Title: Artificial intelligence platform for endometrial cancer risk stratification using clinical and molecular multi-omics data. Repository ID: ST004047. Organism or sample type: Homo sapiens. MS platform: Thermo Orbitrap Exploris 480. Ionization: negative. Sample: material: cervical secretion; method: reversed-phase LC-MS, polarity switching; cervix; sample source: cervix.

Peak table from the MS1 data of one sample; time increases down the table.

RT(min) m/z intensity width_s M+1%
7.58 447.134 6.8e5 4 -
7.58 298.047 6.6e5 3 -
7.58 102.932 5.9e5 48 -
7.58 315.137 4.1e5 4 -
7.58 228.124 3.7e5 7 -
7.58 347.184 3.5e5 4 -
7.58 229.181 2.8e5 7 -
7.59 362.158 2.9e6 4 24
7.59 345.168 1.9e6 4 14
7.59 233.191 1.6e6 4 15
7.59 367.149 1.2e6 3 -
7.59 335.139 1.1e6 3 -
7.59 577.351 8.5e5 3 42
7.59 384.140 7.9e5 3 -
7.59 367.213 6.5e5 3 -
7.59 599.332 5.6e5 3 -
7.59 350.210 4.1e5 4 -
7.59 357.121 3.7e5 4 -
7.59 175.113 3.6e5 3 -
7.59 369.157 3.4e5 3 -
7.59 463.169 3.4e5 3 -
7.59 185.911 3.3e5 25 -
7.59 221.118 2.8e5 4 -
7.60 101.934 2.2e6 6 -
7.60 337.133 7.4e5 4 -
7.60 261.186 3.0e5 3 -
7.60 198.897 2.8e5 24 -
7.61 314.270 2.6e6 5 24
7.61 96.960 1.8e6 6 -
7.61 468.333 4.5e5 7 37
7.61 335.223 3.2e5 8 -
7.62 386.254 5.3e5 5 -
7.62 237.126 3.7e5 7 -
7.63 239.165 1.4e6 4 16
7.63 215.165 1.1e6 3 15
7.63 243.953 5.8e5 40 -
7.63 525.390 5.1e5 6 33
7.63 465.370 3.7e5 11 34
7.63 546.376 2.6e5 6 -
7.65 275.165 2.8e6 5 22
7.65 543.401 7.4e5 7 45
7.65 498.290 5.8e5 5 29
7.66 227.202 1.1e6 4 14
7.66 291.160 7.6e5 3 -
7.67 307.122 7.6e5 3 -
7.67 263.129 6.4e5 5 27
7.67 530.382 4.9e5 3 -
7.67 412.966 4.5e5 4 -
7.67 527.407 4.1e5 4 39
7.67 425.200 3.5e5 5 34
7.67 329.233 3.5e5 5 -
7.68 368.976 2.6e6 4 8
7.68 119.947 6.3e5 67 -
7.68 257.212 2.7e5 5 -
7.69 255.631 8.9e5 6 25
7.69 491.184 6.5e5 3 25
7.69 327.218 4.8e5 5 -
7.69 269.131 3.7e5 5 -
7.69 456.333 3.7e5 5 -
7.70 330.265 2.6e5 3 -
7.71 101.934 2.2e6 7 -
7.71 342.265 2.0e6 3 20
7.71 296.259 1.8e6 5 19
7.71 96.960 1.7e6 15 -
7.71 257.176 8.1e5 3 -
7.71 101.061 7.8e5 5 -
7.71 337.133 5.9e5 3 -
7.71 293.212 4.8e5 6 -
7.71 334.233 3.2e5 3 -
7.72 267.196 1.7e6 3 19
7.72 332.236 9.4e5 4 -
7.73 220.147 1.9e6 3 -
7.73 279.196 1.5e6 4 17
7.73 323.186 1.1e6 4 18
7.73 277.144 9.4e5 4 17
7.73 333.207 4.1e5 5 -
7.75 298.239 1.1e6 3 24
7.75 447.311 3.2e5 5 -
7.76 309.207 1.9e6 5 19
7.76 376.226 1.2e6 5 21
7.76 232.171 5.5e5 3 -
7.76 473.289 4.1e5 3 -
7.77 482.349 7.6e5 10 29
7.77 447.275 5.7e5 4 36
7.77 403.285 5.4e5 4 30
7.77 331.189 2.8e5 3 -
7.78 239.165 5.7e5 4 -
7.78 613.109 5.0e5 11 30
7.78 297.116 3.9e5 5 -
7.79 315.254 8.7e5 4 20
7.79 313.181 6.2e5 3 -
7.79 341.179 4.2e5 19 22
7.79 427.285 3.0e5 4 -
7.79 358.176 2.8e5 3 -
7.79 291.196 2.8e5 7 -
7.80 230.155 1.5e6 3 15
7.80 112.986 8.6e5 21 -
7.80 231.175 5.5e5 7 -
7.80 255.196 5.4e5 4 -
7.80 371.244 3.0e5 4 -
